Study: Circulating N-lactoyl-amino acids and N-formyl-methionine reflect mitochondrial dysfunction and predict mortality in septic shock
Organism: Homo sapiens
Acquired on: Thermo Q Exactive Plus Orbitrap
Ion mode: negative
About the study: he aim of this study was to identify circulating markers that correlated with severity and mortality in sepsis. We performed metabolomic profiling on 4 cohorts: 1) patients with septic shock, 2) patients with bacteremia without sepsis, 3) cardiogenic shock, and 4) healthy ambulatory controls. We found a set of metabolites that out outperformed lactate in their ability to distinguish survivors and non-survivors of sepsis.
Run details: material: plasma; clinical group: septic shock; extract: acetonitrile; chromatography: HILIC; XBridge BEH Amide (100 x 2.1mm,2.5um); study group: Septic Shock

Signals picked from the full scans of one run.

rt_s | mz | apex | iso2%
156 | 200.986 | 1.1e5 | -
156 | 106.059 | 1.1e5 | -
156 | 199.007 | 1.1e5 | -
156 | 185.046 | 1.0e5 | -
156 | 115.945 | 1.0e5 | -
156 | 95.980 | 1.0e5 | -
156 | 497.276 | 1.0e5 | -
156 | 655.406 | 1.0e5 | -
156 | 162.023 | 9.9e4 | -
156 | 284.268 | 9.9e4 | -
156 | 92.542 | 9.6e4 | -
156 | 327.154 | 9.5e4 | -
156 | 467.133 | 9.4e4 | -
156 | 526.248 | 9.3e4 | -
156 | 305.126 | 9.0e4 | -
156 | 369.923 | 8.7e4 | -
156 | 218.031 | 8.4e4 | -
156 | 505.339 | 8.4e4 | -
156 | 169.087 | 8.2e4 | -
156 | 625.361 | 8.2e4 | -
156 | 138.020 | 8.1e4 | -
156 | 493.136 | 8.0e4 | -
156 | 349.169 | 7.9e4 | -
156 | 503.323 | 7.4e4 | -
156 | 187.098 | 7.3e4 | -
156 | 390.008 | 7.3e4 | -
156 | 122.033 | 7.1e4 | -
157 | 737.303 | 6.9e5 | -
157 | 103.004 | 5.0e5 | -
157 | 347.082 | 4.6e5 | -
157 | 192.115 | 3.8e5 | -
157 | 170.082 | 3.8e5 | -
157 | 262.621 | 3.3e5 | -
157 | 315.136 | 3.2e5 | -
157 | 473.701 | 3.1e5 | -
157 | 245.035 | 2.9e5 | -
157 | 263.628 | 1.9e5 | -
157 | 390.095 | 1.9e5 | -
157 | 265.144 | 1.7e5 | -
157 | 166.051 | 1.7e5 | -
